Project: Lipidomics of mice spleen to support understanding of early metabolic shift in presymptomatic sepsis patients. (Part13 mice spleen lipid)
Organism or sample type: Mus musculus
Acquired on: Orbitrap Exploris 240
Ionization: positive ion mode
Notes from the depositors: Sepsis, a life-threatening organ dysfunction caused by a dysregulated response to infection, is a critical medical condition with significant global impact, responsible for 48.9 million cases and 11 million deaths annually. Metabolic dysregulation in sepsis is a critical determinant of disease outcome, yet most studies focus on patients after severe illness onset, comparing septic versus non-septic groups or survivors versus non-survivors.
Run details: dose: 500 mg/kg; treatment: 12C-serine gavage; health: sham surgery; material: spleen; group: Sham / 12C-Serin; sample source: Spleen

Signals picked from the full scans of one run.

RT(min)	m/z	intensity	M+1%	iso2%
1.53	540.124	4.1e5	55	34
1.55	319.284	1.5e6	20	-
1.55	412.379	8.5e5	28	-
1.55	364.342	4.1e5	-	-
1.55	392.374	3.8e5	25	-
1.56	336.311	4.4e5	20	-
1.56	333.300	2.9e5	20	-
1.56	414.358	2.5e5	26	-
1.57	654.332	1.7e6	35	7
1.57	710.395	8.7e5	43	10
1.57	696.380	2.1e5	37	-
1.59	682.364	5.8e5	42	-
1.59	637.306	4.7e5	39	-
1.59	710.777	3.0e5	11	-
1.60	510.356	5.6e5	24	5
1.60	482.361	5.4e5	24	-
1.61	311.258	7.6e5	23	-
1.61	275.258	2.2e5	-	-
1.62	438.298	1.1e6	24	4
1.62	279.232	2.8e5	22	-
1.66	508.376	8.1e5	28	4
1.66	459.332	2.1e5	30	-
1.68	532.421	8.6e5	33	7
1.68	504.390	7.9e5	30	5
1.68	441.321	6.5e5	25	-
1.68	481.314	5.6e5	29	5
1.68	381.300	4.7e5	22	-
1.68	476.358	4.0e5	34	-
1.68	518.405	2.6e5	33	-
1.68	219.174	2.5e5	-	-
1.70	464.314	4.9e5	26	-
1.72	505.087	2.4e5	43	27
1.72	523.097	2.4e5	48	30
1.73	650.440	3.4e5	34	-
1.73	345.279	2.4e5	22	-
1.75	462.313	7.9e5	33	-
1.75	434.282	2.9e5	26	-
1.75	389.224	2.7e5	30	-
1.79	524.371	1.2e6	-	-
1.80	464.410	7.1e5	32	6
1.81	369.200	1.0e6	23	-
1.82	354.337	3.8e5	22	-
1.82	716.552	2.2e5	43	-
1.82	521.118	2.2e5	46	30
1.83	300.290	5.2e5	15	-
1.86	930.636	4.1e5	53	19
1.87	672.526	3.2e5	41	-
1.88	523.097	6.5e5	50	34
1.89	886.610	6.6e5	50	15
1.89	540.160	3.2e5	48	34
1.90	430.275	2.1e5	25	-
1.91	470.215	1.5e6	26	43
1.91	628.499	4.6e5	44	-
1.92	842.584	8.6e5	47	16
1.92	427.303	8.1e5	24	-
1.92	546.353	4.2e5	31	-
1.92	422.348	2.3e5	22	-
1.92	608.324	2.1e5	32	-
1.92	369.384	2.1e5	31	-
1.93	387.311	6.4e5	27	-
1.93	450.379	5.1e5	28	-
1.94	454.389	1.1e6	33	6
1.96	798.558	9.6e5	50	13
1.96	314.342	7.3e5	23	-
1.96	584.473	5.8e5	30	-
1.96	427.426	3.0e5	-	-
1.96	326.305	2.7e5	-	-
1.96	846.615	2.7e5	44	-
1.97	369.200	1.0e6	22	-
1.97	354.337	6.0e5	-	-
1.97	336.326	2.3e5	-	-
1.98	550.387	8.5e5	35	-
1.99	754.532	1.2e6	-	-
2.00	540.447	8.9e5	-	-
2.00	430.389	8.2e5	-	-
2.00	536.166	5.3e5	-	-
2.01	281.052	2.1e6	-	-
2.01	225.061	1.9e6	-	-
2.01	248.059	1.4e6	-	-
2.01	569.193	1.3e6	-	-
2.01	570.190	9.9e5	-	-
2.01	285.009	8.3e5	-	-
2.01	227.451	6.8e5	-	-
2.01	301.059	6.6e5	-	-
2.01	300.061	6.3e5	-	-
2.01	268.978	5.8e5	-	-
2.01	626.215	4.3e5	-	-
2.02	203.086	2.1e6	-	-
2.02	227.022	1.1e6	-	-
2.02	581.188	1.0e6	-	-
2.02	583.178	6.6e5	-	-
2.03	568.191	2.0e6	-	-
2.03	503.108	1.2e6	-	-
2.03	207.033	7.0e5	-	-
2.03	758.564	6.9e5	-	-
2.03	341.055	4.1e5	-	-
2.05	523.324	1.8e6	-	-
2.05	539.298	7.7e5	-	-
2.05	948.502	4.6e5	-	-
2.05	425.225	4.5e5	-	-
2.05	282.905	3.5e5	-	-
2.05	689.994	3.0e5	-	-
2.05	893.442	2.8e5	-	-
2.07	546.400	1.4e6	33	-
2.07	496.421	8.3e5	37	-
2.07	560.416	7.8e5	-	-
2.07	714.536	7.3e5	36	-
2.07	666.479	3.9e5	-	-
2.07	440.410	2.9e5	-	-
2.09	523.098	4.0e5	48	30
2.09	667.480	3.6e5	49	-
2.09	540.123	3.2e5	33	42
2.09	270.315	3.2e5	-	-
2.09	304.300	2.1e5	-	-
2.10	568.156	2.2e5	-	-
2.11	452.395	6.2e5	28	6
2.12	670.510	6.7e5	37	14
2.12	645.466	2.6e5	73	-
2.14	714.605	2.1e6	44	-
2.14	742.637	1.9e6	40	-
2.14	728.625	5.4e5	-	-
2.14	741.639	4.5e5	-	-
2.15	678.470	3.7e5	37	-
2.15	236.168	2.6e5	-	-
2.15	623.453	2.1e5	77	-
2.16	509.345	3.0e5	22	-
2.16	515.161	2.3e5	33	-
2.17	714.473	1.8e6	44	12
2.17	331.284	1.7e6	19	-
2.17	685.520	1.6e6	27	-
2.17	735.485	1.6e6	43	38
2.17	683.544	1.5e6	29	-
2.17	762.504	1.3e6	38	-
2.17	1037.772	1.1e6	64	25
2.17	680.535	9.0e5	98	-
2.17	626.484	7.9e5	36	15
2.17	797.476	7.1e5	42	16
2.17	712.515	7.1e5	-	-
2.17	685.030	6.1e5	-	-
2.17	399.259	5.9e5	32	-
2.17	798.426	5.9e5	51	19
2.17	729.536	5.8e5	74	28
2.17	704.585	5.6e5	50	-
2.17	499.189	5.1e5	23	-
2.17	369.241	4.8e5	28	-
2.17	769.472	4.4e5	44	-
2.17	669.548	3.8e5	37	-
2.17	729.486	3.7e5	49	-
2.17	1036.774	3.3e5	-	-
2.17	413.324	3.2e5	-	-
2.17	408.368	3.1e5	25	-
2.17	891.102	2.6e5	80	-
2.17	834.402	2.3e5	-	-
2.17	342.337	2.3e5	-	-
2.17	913.632	2.2e5	93	-
2.17	748.995	2.1e5	92	-
2.17	875.472	2.1e5	55	-
2.19	313.274	2.2e6	21	-
2.19	706.507	8.0e5	-	-
2.19	371.240	5.8e5	22	-
2.19	712.590	4.3e5	54	-
2.19	736.453	3.5e5	-	-
2.19	432.227	3.1e5	-	-
2.19	391.342	3.1e5	-	-
2.19	813.500	3.0e5	42	-
2.19	709.540	2.7e5	58	-
2.19	350.255	2.1e5	-	-
2.20	555.262	1.9e6	41	-
2.20	425.223	3.5e5	39	-
2.20	401.247	3.5e5	24	-
2.20	447.099	3.4e5	47	26
2.20	885.539	2.5e5	75	-
2.20	538.387	2.4e5	31	-
2.21	601.440	2.8e5	44	-
2.21	651.536	2.8e5	-	-
2.22	483.226	7.0e5	27	-
2.22	371.305	2.7e5	-	-
2.23	408.308	1.9e6	33	-
2.23	582.457	1.1e6	32	-
2.23	614.143	4.2e5	53	43
2.23	597.115	2.4e5	60	-
2.24	714.605	1.8e6	40	13
2.24	742.636	1.6e6	44	10
2.24	540.124	7.7e5	51	36
2.24	250.178	6.5e5	-	-
2.24	448.185	5.8e5	41	26
2.24	226.180	5.3e5	-	-
2.24	424.282	5.2e5	30	-
2.24	728.623	5.1e5	43	-
2.24	505.087	4.8e5	35	24
2.24	211.169	4.7e5	-	-
2.24	713.610	3.7e5	-	-
2.24	741.639	3.6e5	-	-
2.24	221.175	3.5e5	-	-
2.24	209.154	3.3e5	-	-
2.24	266.173	3.3e5	-	-
2.24	300.145	2.9e5	-	-
2.24	227.212	2.5e5	-	-
2.24	362.303	2.3e5	-	-
2.25	459.415	2.1e6	25	-
2.25	445.400	1.2e6	21	-
2.25	476.216	6.9e5	39	17
2.25	778.673	3.2e5	52	-
2.25	347.316	3.1e5	-	-
2.25	244.191	2.6e5	-	-
2.26	568.156	3.2e5	45	34
2.27	690.141	5.7e5	67	53
2.27	523.097	5.3e5	49	34
2.28	538.431	9.2e5	30	-
2.31	532.355	2.1e5	-	-
2.31	510.392	2.1e5	35	-
2.32	538.388	3.5e5	38	-
2.35	494.405	7.8e5	26	-
2.35	466.330	4.7e5	30	-
2.35	725.278	3.8e5	58	32
2.35	874.483	2.6e5	68	42
2.36	424.415	1.2e6	29	5
2.36	519.139	5.9e5	52	30
2.36	463.131	2.9e5	-	-
2.36	480.157	2.2e5	36	22
2.37	704.191	2.4e5	65	48
2.39	466.426	7.9e5	35	6
2.41	394.217	2.4e5	32	-
2.41	597.116	2.1e5	59	42
2.42	690.141	5.6e5	65	54
2.42	450.379	3.6e5	23	-
2.43	429.089	1.4e6	37	21
2.43	447.099	6.0e5	38	26
2.44	431.384	1.4e6	29	5
2.44	228.196	1.2e6	13	-
2.44	445.400	7.8e5	26	6
2.44	582.208	6.9e5	48	34
2.44	424.282	2.7e5	27	-
2.44	226.180	2.5e5	12	-
2.44	408.309	2.4e5	28	-
2.45	459.416	1.6e6	29	4
2.45	244.191	4.5e5	14	-
2.45	250.178	4.1e5	10	-
2.45	211.169	2.1e5	-	-
2.47	484.436	9.5e5	34	-
2.56	614.143	2.7e5	55	42
2.57	425.305	2.3e5	34	-
2.60	469.081	5.7e5	40	26
2.60	447.100	4.2e5	40	27
2.60	474.313	2.8e5	28	-
2.61	547.402	5.7e5	35	-
2.61	429.089	3.0e5	38	20
2.61	464.127	2.2e5	45	27
2.64	340.394	3.0e5	22	-
2.65	519.139	2.1e5	50	30
2.67	410.399	1.5e6	27	4
2.70	512.395	2.3e5	30	-
2.70	328.321	2.1e5	20	-
2.74	297.279	5.7e5	21	-
2.75	530.376	8.2e5	34	7
2.75	457.287	4.5e5	28	-
2.75	454.426	2.3e5	27	-
2.79	456.360	2.1e5	29	-
2.80	431.363	4.0e5	33	-
2.80	552.403	3.4e5	28	-
2.81	455.334	4.2e5	27	-
2.81	415.342	3.8e5	27	-
2.86	282.905	2.2e5	-	-
2.88	295.300	6.1e5	-	-
2.92	672.205	7.6e5	-	-
2.93	299.062	2.1e6	-	-
2.93	577.126	1.2e6	-	-
2.93	359.029	1.2e6	-	-
2.93	248.059	1.1e6	-	-
2.93	375.095	9.6e5	-	-
2.94	429.089	2.1e6	-	-
2.94	227.022	1.3e6	-	-
2.94	285.010	1.1e6	-	-
2.94	207.033	8.0e5	-	-
2.95	297.083	1.9e6	-	-
2.95	655.206	1.2e6	-	-
2.95	268.978	1.0e6	-	-
3.00	765.161	2.2e5	-	-
3.01	770.668	4.2e5	32	-
3.01	514.391	3.7e5	-	-
3.01	681.495	3.0e5	70	-
3.01	274.274	2.1e5	-	-
3.03	312.362	1.0e6	24	-
3.03	367.227	1.0e6	28	-
3.03	742.637	7.7e5	42	-
3.03	511.255	3.3e5	-	-
3.04	763.566	1.3e6	38	-
3.04	443.268	1.2e6	-	-
3.04	746.596	1.0e6	-	-
3.04	310.310	6.4e5	-	-
3.04	537.310	4.0e5	-	-
3.04	236.168	3.2e5	-	-
3.04	210.110	3.2e5	-	-
3.04	532.355	2.7e5	-	-
3.04	762.568	2.4e5	-	-
3.05	614.142	1.2e6	63	41
3.05	371.240	4.9e5	-	-
3.05	560.386	4.9e5	39	-
3.05	790.558	3.8e5	45	-
3.05	232.928	2.6e5	-	-
3.05	574.402	2.1e5	-	-
3.06	214.918	4.3e5	-	-
3.06	411.243	4.2e5	29	-
3.06	300.145	4.0e5	14	-
3.06	659.482	3.1e5	87	-
3.06	282.905	2.4e5	-	-
3.09	688.161	3.8e5	60	37
3.09	671.135	2.6e5	58	40
3.09	620.489	2.2e5	-	-
3.10	637.468	3.5e5	75	-
3.11	319.263	3.2e5	-	-
3.12	771.671	7.2e5	28	-
3.13	764.160	4.3e5	65	50
3.13	615.456	3.7e5	67	-
3.13	788.543	3.4e5	41	-
3.13	654.515	2.8e5	-	-
3.15	427.290	4.9e5	-	-
3.15	854.489	4.4e5	44	-
3.15	370.368	4.2e5	-	-
3.15	825.535	4.1e5	-	-
3.15	453.253	3.2e5	40	-
3.15	761.651	3.2e5	-	-
3.15	792.513	2.7e5	-	-
3.15	331.248	2.6e5	-	-
3.15	654.332	2.1e5	-	-
3.16	770.535	2.2e6	58	16
3.16	791.548	2.0e6	42	49
3.16	397.272	1.7e6	24	10
3.16	818.566	1.7e6	52	-
3.16	741.582	1.5e6	48	-
3.16	741.092	8.5e5	-	-
3.16	1121.866	8.3e5	61	25
3.16	785.599	8.2e5	70	35
3.16	853.539	6.9e5	52	23
3.16	762.570	6.6e5	-	-
3.16	549.454	5.3e5	-	-
3.16	768.651	4.0e5	51	-
3.16	869.563	3.6e5	58	-
3.16	460.259	3.5e5	-	-
3.16	984.210	3.5e5	-	-
3.16	790.556	3.2e5	-	-
3.16	517.344	3.0e5	37	-
3.16	507.366	2.8e5	25	-
3.16	805.568	2.7e5	-	-
3.16	816.575	2.6e5	-	-
3.16	459.240	2.4e5	-	-
3.16	428.293	2.4e5	-	-
3.16	1127.882	2.3e5	52	-
3.16	1149.855	2.3e5	-	-
3.16	838.561	2.1e5	75	-
3.16	744.586	2.1e5	-	-
3.17	371.240	7.3e5	26	-
3.17	763.053	6.3e5	53	-
3.17	376.342	5.0e5	21	-
3.17	503.328	4.7e5	-	-
3.17	765.607	3.1e5	50	-
3.17	1037.828	3.0e5	61	-
3.17	525.311	3.0e5	-	-
3.17	892.542	2.5e5	37	-
3.17	502.410	2.3e5	-	-
3.18	760.648	6.4e5	-	-
3.18	768.578	6.2e5	-	-
3.18	690.140	5.9e5	63	45
3.18	785.549	3.5e5	68	-
3.18	846.550	3.2e5	-	-
3.18	593.442	2.5e5	58	-
3.18	848.517	2.3e5	-	-
3.18	484.384	2.1e5	-	-
3.19	511.257	7.8e5	31	-
3.19	610.489	3.5e5	41	-
3.19	527.221	2.7e5	-	-
3.19	310.310	2.6e5	-	-
3.19	875.520	2.1e5	89	-
3.20	336.326	9.1e5	25	-
3.20	429.279	3.2e5	-	-
3.20	814.559	2.5e5	54	-
3.21	798.700	1.8e6	48	14
3.21	770.668	1.3e6	46	-
3.21	593.158	6.7e5	51	40
3.21	716.401	5.8e5	31	-
3.21	784.686	5.4e5	48	-
3.21	571.429	4.1e5	49	-
3.21	797.702	3.8e5	-	-
3.21	579.105	2.4e5	46	-
3.22	772.464	5.1e5	63	22
3.22	238.099	2.9e5	-	-
3.23	505.178	9.1e5	39	22
3.23	449.115	6.2e5	31	-
3.23	564.251	4.6e5	39	-
3.23	357.300	2.7e5	-	-
3.23	596.474	2.3e5	-	-
3.24	550.236	2.3e6	55	29
3.24	429.089	1.6e6	34	24
3.24	658.203	1.1e6	57	44
3.24	403.278	4.7e5	29	-
3.24	635.129	4.6e5	-	-
3.24	631.173	4.6e5	-	-
3.24	379.282	3.6e5	-	-
3.24	672.219	3.5e5	69	38
3.24	636.129	3.4e5	65	-
